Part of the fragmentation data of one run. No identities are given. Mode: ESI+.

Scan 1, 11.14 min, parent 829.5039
strong: 829.5043
weak: 158.9614 163.1125 226.9492 285.2273 402.3004 430.9112 438.5021 558.8752 624.8484 626.8578 756.5583 762.5356 826.5344

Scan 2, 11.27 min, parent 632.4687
strong: 226.9548 376.2314 632.4691
medium: 143.0804 158.9641 291.1715 317.2992 344.2008 362.9240 377.2378 378.2382 430.9137 430.9993 630.4559

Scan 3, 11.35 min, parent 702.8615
strong: 226.9512 430.9100
medium: 158.9641 362.9253 481.4044 492.3967 498.8915 566.8857 700.4154 700.4587 700.5030
weak: 142.9418 264.1688 290.1966

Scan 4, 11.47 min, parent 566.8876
strong: 226.9527 287.1391 362.9265
medium: 158.9644 288.1421 294.9397 363.9413 430.9100
weak: 105.0690 227.9518 279.1903 289.1375 431.9084 564.6478

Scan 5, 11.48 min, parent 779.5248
strong: 495.2903 779.5278
medium: 496.2956
weak: 217.1233 224.1205 226.9541 237.2182 243.0875 243.1951 301.1729 430.9210 472.9111 497.3042 777.5604

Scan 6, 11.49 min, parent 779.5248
strong: 779.5245
medium: 495.2912 496.2933
weak: 185.0463 226.9508 311.2617 425.3643 469.3480 473.3037 497.3063 501.3872 502.9511 776.8781 777.5551

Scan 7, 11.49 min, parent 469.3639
strong: 469.3644
medium: 172.1187 466.5350 467.5358
weak: 128.1432 200.8661 206.1556 226.9496 267.9968 288.0310 293.6996 353.8127 467.3049 467.7810

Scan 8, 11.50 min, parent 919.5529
strong: 469.3621
medium: 226.9555 430.9156 448.2192 470.3679 471.3689 477.2672 495.2844 503.2395 518.2340 521.2009 566.8824 780.5284 919.5521

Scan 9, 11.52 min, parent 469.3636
strong: 469.3632
medium: 466.5299
weak: 172.1139 173.1163 200.9485 226.9506 228.1059 252.9141 269.9581 312.3293 409.4651 466.8192 467.2909 467.5332

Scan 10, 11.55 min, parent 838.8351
strong: 226.9518
medium: 158.9653 362.9201 408.2870 430.9115 566.8942 634.8818 702.8560 703.8818 770.8454
weak: 336.9111 416.3170 437.2772 628.4603

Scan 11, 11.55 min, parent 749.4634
strong: 511.2679 749.4614
medium: 226.9513 362.9193 491.3251 492.4154 492.6628 512.2713 709.3775 710.3802 711.3774 746.8456 747.4977
weak: 243.9384

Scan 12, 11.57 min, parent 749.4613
strong: 749.4647
medium: 226.9534 511.2716 512.2762 709.3807 711.3929
weak: 158.9626 362.9262 513.2751 710.3837 712.3779 746.8507 747.4937 747.5644

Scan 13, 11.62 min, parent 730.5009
strong: 226.9547 730.5051
medium: 158.9629 159.9516 184.8884 235.1286 362.9290 416.2295 430.9126 566.8936 726.5206 727.5074 728.4746 728.5197

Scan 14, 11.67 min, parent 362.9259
strong: 158.9652 226.9534
medium: 360.2412 361.2421
weak: 178.0675 227.9539 294.9369 295.0873 317.1651 325.9697 328.2110 331.2119 361.1536 361.1913

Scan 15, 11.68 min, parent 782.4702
strong: 782.4700
medium: 200.0611 226.9478 371.1644 445.2321 504.2588 767.5554 779.5236 780.5118 780.5596
weak: 430.9084 487.2983 507.2698 515.9221

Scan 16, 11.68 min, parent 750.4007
strong: 709.3831 711.3802
medium: 158.9662 226.9528 430.9062 511.2697 710.3868 712.3798 747.8519 748.4645 748.5424 750.4033
weak: 195.1816 358.2268

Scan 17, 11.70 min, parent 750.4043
strong: 709.3782 711.3762
medium: 693.3521 710.3777 712.3770
weak: 158.9594 181.0829 226.9531 430.9321 511.2820 710.4905 747.8585 748.5049 748.6100

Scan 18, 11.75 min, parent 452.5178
strong: 452.5191
weak: 188.9803 242.2768 253.1080 305.1646 340.3539 342.3359 385.1855 385.3027 386.1626 393.2032 408.9469 432.3634 448.5446

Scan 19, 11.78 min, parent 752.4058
strong: 709.3771 710.3779 711.3743
medium: 712.3743 713.3809 749.5114 750.5125
weak: 226.9535 495.2852 631.4078 653.3110 693.3441 694.3499 696.3633

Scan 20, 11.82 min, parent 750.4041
strong: 709.3794
medium: 710.3837 711.3799 712.3818
weak: 713.3850 750.4050

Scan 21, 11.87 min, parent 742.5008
strong: 742.5030
medium: 202.1163 203.1206 226.9547 243.9429 266.0881 287.1623 288.1633 301.1740 446.1969 464.2119 465.2086 511.2752 740.4648

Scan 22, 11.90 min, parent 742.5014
strong: 742.5013
medium: 202.1206 226.9508 287.1591 288.1634 380.3090 634.8701 740.4581 740.7054
weak: 176.9393 464.2022 469.9268 567.9019 620.3161

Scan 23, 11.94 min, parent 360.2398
strong: 158.9639 226.9508 360.2432
medium: 59.0583 358.3639
weak: 118.0642 123.9422 137.0430 267.3222 328.2066 339.7619 358.1492 358.2136 358.4016

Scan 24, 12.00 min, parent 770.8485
strong: 226.9530 498.9014
medium: 158.9641 227.9571 362.9274 430.9130 473.0721 497.3029 566.8918 634.8768
weak: 156.9551 494.5549 543.3012 705.5803

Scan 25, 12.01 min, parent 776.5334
strong: 776.5334
medium: 200.9489 226.9498 313.2711 322.2256 417.0140 497.3068 498.3090 519.2936 523.3630 651.8772 773.3511 774.3530 774.8734

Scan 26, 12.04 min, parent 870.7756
strong: 226.9514
medium: 158.9639 360.2467 362.9197 430.9102 498.8970 525.2988 566.8193 566.8852 634.8651 702.8491 804.8865 867.5642 868.5615

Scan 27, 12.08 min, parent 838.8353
strong: 226.9498
medium: 158.9640 227.9558 294.9383 362.9222 363.9273 430.9124 478.3776 566.8848 581.2340 634.8694 637.3864 702.8492
weak: 214.1380

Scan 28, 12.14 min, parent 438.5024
strong: 438.5029
medium: 371.1584
weak: 158.9637 208.1442 234.0519 272.9729 301.1767 391.1502 396.4189 427.1735

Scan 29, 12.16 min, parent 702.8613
strong: 158.9639 226.9518 430.9139
medium: 294.9343 362.9275 431.9187 432.9118 439.2180 495.2631 566.8943 632.4359 634.8720 635.8898 700.4771

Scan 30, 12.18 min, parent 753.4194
strong: 685.4338 686.4405
medium: 687.4413 709.3812 710.3847 711.3793 712.3789 713.3937 753.4244
weak: 226.9517 442.3074 688.4389 694.3444 750.1523

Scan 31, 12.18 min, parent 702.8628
strong: 226.9506 430.9148
medium: 158.9623 362.9294 376.2329 431.9203 495.2692 498.9010 551.3452 566.8885 634.8694 663.4489 686.4350 700.4705

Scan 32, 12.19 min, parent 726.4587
strong: 685.4366
medium: 686.4389 687.4405

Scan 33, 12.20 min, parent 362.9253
strong: 158.9638 226.9501
medium: 360.2388 361.2498
weak: 90.9754 123.0861 219.1267 230.0696 287.1458 293.0986 304.1245 320.7991 361.1324 361.1891

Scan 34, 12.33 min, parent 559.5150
strong: 559.5145
medium: 226.9512
weak: 91.0136 184.9819 221.1351 263.1212 390.3854 422.9085 469.3711 490.8521 493.8552 497.2401 511.5345 557.3661

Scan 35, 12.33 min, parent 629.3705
strong: 629.3682
medium: 158.9620 181.1580 226.9522 376.2345 377.2475 430.9068
weak: 211.0912 307.0338 340.3531 341.3673 344.2047 351.0101 613.5740

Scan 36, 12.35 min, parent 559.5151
strong: 559.5145
weak: 120.0428 226.9522 279.1924 282.3272 322.8995 354.8927 382.2256 402.7154 420.8859 555.2113 555.8399 556.5306 557.4244

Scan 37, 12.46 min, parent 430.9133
strong: 226.9519
medium: 158.9642 227.9557
weak: 102.0921 114.1380 146.1148 153.0518 226.9176 292.9873 312.3054 317.1781 428.3911 429.2030 429.3556

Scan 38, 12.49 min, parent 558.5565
strong: 558.5580
medium: 226.9521
weak: 158.9648 215.0511 248.9324 279.1936 352.9011 353.0865 416.0157 420.8860 458.4784 481.5179 542.5284 555.5392

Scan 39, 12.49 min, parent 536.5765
strong: 536.5765
medium: 226.9512 284.2944 518.4891 534.5547
weak: 146.0568 158.9679 362.9340 436.2655 504.3084 533.3577 533.8342 534.3494 534.4560

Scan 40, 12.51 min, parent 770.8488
strong: 226.9496
medium: 158.9614 227.9616 362.9231 376.2429 430.9087 498.8988 566.8856 634.8696 636.8669 702.8586 767.5305 767.6738
weak: 123.0790

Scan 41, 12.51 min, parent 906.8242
strong: 226.9485
medium: 158.9624 227.9537 294.9350 362.9204 430.9052 498.8972 566.8778 634.8663 702.8626 770.8466 839.4934 903.5546 904.5757

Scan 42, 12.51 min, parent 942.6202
strong: 226.9496 942.6147
medium: 294.9424 362.9223 430.9127 466.5239 498.3320 544.5577 570.8155 634.8762 659.3520 685.3731 770.8447 811.4650

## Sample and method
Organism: Cyanobacteria
Instrument: maXis
Preparation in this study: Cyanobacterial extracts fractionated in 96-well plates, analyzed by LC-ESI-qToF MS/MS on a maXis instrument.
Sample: method: LC-ESI-qToF MS/MS, maXis
Data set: Cyanobacteria
Accession: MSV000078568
